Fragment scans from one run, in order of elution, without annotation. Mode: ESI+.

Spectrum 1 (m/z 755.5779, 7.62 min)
strong (>30%): 365.302 413.266
medium (5-30%): 146.982 301.141
weak (<5%): 86.097 171.005 184.073 189.016 550.492 572.471

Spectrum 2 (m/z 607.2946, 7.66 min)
strong (>30%): 217.018 307.310 308.294 325.321 413.265
medium (5-30%): 301.140
weak (<5%): 402.077 404.992 589.568

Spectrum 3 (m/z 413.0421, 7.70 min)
strong (>30%): 301.141
medium (5-30%): 171.005 189.016

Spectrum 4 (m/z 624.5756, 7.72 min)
strong (>30%): 307.311 308.291 309.298 323.306 324.283 325.289
medium (5-30%): 80.949 90.977 94.105 158.964 191.146 212.234 216.922 226.951 325.323 326.324 341.316 588.551 606.564

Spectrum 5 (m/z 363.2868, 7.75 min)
strong (>30%): 90.977 158.964 363.286
medium (5-30%): 89.060
weak (<5%): 149.023 158.908 164.920 171.912 194.853 226.951 251.217 321.240

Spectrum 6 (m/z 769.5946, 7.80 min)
strong (>30%): 379.318 413.266
medium (5-30%): 301.141
weak (<5%): 126.884 184.074 189.015 215.177 378.359 379.215 563.711

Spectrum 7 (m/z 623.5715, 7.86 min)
strong (>30%): 308.294 323.305 324.289
medium (5-30%): 87.044 306.279 307.311 325.322 341.316 587.547 605.560
weak (<5%): 279.268 305.293

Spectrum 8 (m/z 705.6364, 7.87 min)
strong (>30%): 184.073 705.638
medium (5-30%): 86.097 125.000 185.076
weak (<5%): 89.060 386.331

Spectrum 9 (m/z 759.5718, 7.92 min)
strong (>30%): 184.073
medium (5-30%): 86.097 125.000 185.077

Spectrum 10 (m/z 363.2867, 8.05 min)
strong (>30%): 90.977 363.287
medium (5-30%): 89.060 158.964 321.241
weak (<5%): 149.023

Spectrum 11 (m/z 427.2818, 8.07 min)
strong (>30%): 427.280
medium (5-30%): 85.101 89.060 324.323 339.220

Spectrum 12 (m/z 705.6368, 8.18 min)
strong (>30%): 184.073 705.638
medium (5-30%): 86.097 185.077
weak (<5%): 125.000 386.333

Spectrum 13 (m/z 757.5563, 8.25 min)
strong (>30%): 184.073
medium (5-30%): 86.097 185.076
weak (<5%): 125.000

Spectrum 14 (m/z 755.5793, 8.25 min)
strong (>30%): 86.097 146.982 184.073 365.300 413.266 572.474
medium (5-30%): 147.985 166.188 549.490 550.493 696.466 744.599
weak (<5%): 114.881 127.825 206.075 740.241

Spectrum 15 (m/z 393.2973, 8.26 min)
strong (>30%): 393.296
medium (5-30%): 149.023 150.027 217.018
weak (<5%): 87.045 89.060 151.029 167.034 199.168 281.172

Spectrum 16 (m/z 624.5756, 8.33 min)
strong (>30%): 308.292 309.298 324.284 325.289
medium (5-30%): 80.949 90.977 205.141 216.923 226.951 307.311 323.306 325.322 326.322 341.315 342.320 588.554 606.560
weak (<5%): 83.056 165.909 295.062 398.213 518.139

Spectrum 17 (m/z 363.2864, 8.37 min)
strong (>30%): 90.977 158.964 363.287
medium (5-30%): 89.060
weak (<5%): 149.023 164.920 226.951 321.242

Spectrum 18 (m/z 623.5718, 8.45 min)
strong (>30%): 307.311 308.294 323.305 324.289 325.321
medium (5-30%): 306.280 341.316 587.550 605.560
weak (<5%): 305.296

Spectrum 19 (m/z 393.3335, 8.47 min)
strong (>30%): 149.023 150.026 151.028 217.017 393.334
medium (5-30%): 89.060
weak (<5%): 85.102 86.049 133.086 203.925 281.172 300.886

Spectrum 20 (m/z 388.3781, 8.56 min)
strong (>30%): 89.060 116.968 133.086 195.036
medium (5-30%): 262.921 371.229

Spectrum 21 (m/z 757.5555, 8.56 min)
strong (>30%): 184.073
medium (5-30%): 86.097 185.076
weak (<5%): 124.999 146.981 560.421

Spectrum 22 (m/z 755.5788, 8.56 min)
strong (>30%): 86.097 146.982 184.073 365.302 413.266 572.470
medium (5-30%): 301.141 550.491 696.466
weak (<5%): 79.088 82.043 95.086 96.069 124.001 163.165 266.108 530.526 675.121

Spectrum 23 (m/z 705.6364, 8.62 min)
strong (>30%): 184.073 705.638
medium (5-30%): 86.097 125.000 185.077
weak (<5%): 386.332

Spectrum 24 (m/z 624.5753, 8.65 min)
strong (>30%): 307.311 308.292 309.297 323.305 324.290 325.289 325.327
medium (5-30%): 90.977 216.923 226.951 310.752 326.324 341.314 342.319 606.561 606.836
weak (<5%): 80.948 107.912 158.965 238.141

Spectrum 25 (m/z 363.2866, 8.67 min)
strong (>30%): 90.977 158.964 363.286
medium (5-30%): 89.060
weak (<5%): 197.836 205.221 226.951 321.240

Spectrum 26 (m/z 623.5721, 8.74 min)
strong (>30%): 307.310 308.294 323.305 324.289 325.321
medium (5-30%): 306.279 341.315 587.545 605.562
weak (<5%): 92.111 305.294

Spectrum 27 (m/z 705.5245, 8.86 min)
strong (>30%): 184.073
medium (5-30%): 86.097 125.000 185.077
weak (<5%): 89.060 386.332 387.336

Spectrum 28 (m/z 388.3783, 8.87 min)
strong (>30%): 89.060 116.968 133.086 195.036
medium (5-30%): 177.113 265.253 371.225
weak (<5%): 194.936

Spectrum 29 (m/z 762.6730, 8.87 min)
strong (>30%): 184.073
medium (5-30%): 86.097 185.077 186.077
weak (<5%): 92.104 125.000 212.878 225.074 559.202

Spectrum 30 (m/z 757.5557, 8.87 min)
strong (>30%): 184.073
medium (5-30%): 86.097 185.076
weak (<5%): 125.000 146.981

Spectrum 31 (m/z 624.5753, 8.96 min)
strong (>30%): 308.291 309.298 323.305 324.290 325.290 606.567
medium (5-30%): 90.977 92.105 154.963 157.907 158.964 216.923 226.951 306.279 307.279 307.311 325.323 326.326 341.316 342.318 426.652 464.472 501.918 588.551
weak (<5%): 111.117 533.345

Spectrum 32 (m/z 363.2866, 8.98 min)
strong (>30%): 90.977 158.964 363.286
medium (5-30%): 89.060 321.241
weak (<5%): 133.086

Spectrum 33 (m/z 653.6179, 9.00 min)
strong (>30%): 307.310 308.294 325.321 335.342 336.327
medium (5-30%): 89.060 243.843 314.046 353.351 526.017 587.922 617.590
weak (<5%): 77.068 81.986 134.018 165.943 194.879 212.119

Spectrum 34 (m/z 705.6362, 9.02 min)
strong (>30%): 184.073 705.638
medium (5-30%): 86.097 125.000 185.077
weak (<5%): 386.334

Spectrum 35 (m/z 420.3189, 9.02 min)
strong (>30%): 85.102 149.023 150.027 171.138 379.317
medium (5-30%): 80.948 86.105 90.977 158.964 216.923
weak (<5%): 156.991 168.038 226.951 238.096 264.976 414.105

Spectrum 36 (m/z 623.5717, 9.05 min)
strong (>30%): 307.310 308.294 323.305 324.289 325.321 341.316
medium (5-30%): 306.278 587.548 605.560
weak (<5%): 110.086 184.074 305.295

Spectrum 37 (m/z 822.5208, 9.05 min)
strong (>30%): 146.982 184.073 549.488 571.471 695.459 754.535
medium (5-30%): 86.097 254.952
weak (<5%): 85.101 90.903 123.036

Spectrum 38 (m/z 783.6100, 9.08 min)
strong (>30%): 184.073
medium (5-30%): 86.097 125.000 185.076 365.303 441.297

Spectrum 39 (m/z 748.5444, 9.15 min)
strong (>30%): 184.073
medium (5-30%): 89.060 384.327 385.328 386.332 402.355
weak (<5%): 77.081 85.102 86.097 105.070 117.071 118.908 185.077 234.844 299.190 356.300 401.353 534.515 661.522 667.617

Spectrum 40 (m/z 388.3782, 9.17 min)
strong (>30%): 89.060 116.968 133.086
medium (5-30%): 177.112 195.037
weak (<5%): 102.048 147.065 152.989 184.889

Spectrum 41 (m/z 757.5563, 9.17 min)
strong (>30%): 184.073
medium (5-30%): 86.097 185.078
weak (<5%): 146.982 433.410

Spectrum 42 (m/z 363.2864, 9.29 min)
strong (>30%): 90.977 158.964 363.286
medium (5-30%): 89.060 321.238
weak (<5%): 133.086 164.921 226.952

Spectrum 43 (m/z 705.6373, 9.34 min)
strong (>30%): 184.073 705.637
medium (5-30%): 86.097 125.000 185.077
weak (<5%): 89.060 386.334

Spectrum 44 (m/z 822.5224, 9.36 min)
strong (>30%): 86.097 146.982 184.073 549.486 571.471 695.463 754.536
medium (5-30%): 92.929 176.790 312.670 636.179 639.406
weak (<5%): 164.990 421.186

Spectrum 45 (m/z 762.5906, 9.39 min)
strong (>30%): 184.073
medium (5-30%): 86.097 185.077 186.078
weak (<5%): 125.000 386.332 620.556

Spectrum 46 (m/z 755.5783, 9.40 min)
strong (>30%): 86.097 146.982 365.302 413.266 572.473
medium (5-30%): 184.073 550.490 696.462
weak (<5%): 76.077 90.977 95.087 125.001 137.133 185.927 301.140 322.047 454.302 523.636 557.829 571.472 647.251 663.269 668.340

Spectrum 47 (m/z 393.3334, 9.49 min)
strong (>30%): 149.023 150.026 151.028 217.018
medium (5-30%): 89.060
weak (<5%): 114.135 324.938

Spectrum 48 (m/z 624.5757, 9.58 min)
strong (>30%): 307.311 308.292 309.297 323.305 324.285 325.292
medium (5-30%): 90.977 112.903 158.964 216.923 226.951 306.278 325.322 326.324 341.319 342.320 373.225 606.567
weak (<5%): 112.063 116.961

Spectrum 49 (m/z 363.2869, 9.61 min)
strong (>30%): 90.977 158.964 363.287
medium (5-30%): 89.060 321.242
weak (<5%): 92.111 133.086 138.902 149.023 218.193 226.953

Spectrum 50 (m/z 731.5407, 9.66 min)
strong (>30%): 184.073
medium (5-30%): 86.097 125.000 185.077

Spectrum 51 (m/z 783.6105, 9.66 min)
strong (>30%): 184.073 365.302 441.297
medium (5-30%): 86.097 185.076
weak (<5%): 125.000 146.981

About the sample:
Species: Homo sapiens
Instrument: Exactive (Thermo Scientific)
Run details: extract: chloroform/methanol; material: hepatoma cells; treatment: palmitate; strain: HepG2
Dataset: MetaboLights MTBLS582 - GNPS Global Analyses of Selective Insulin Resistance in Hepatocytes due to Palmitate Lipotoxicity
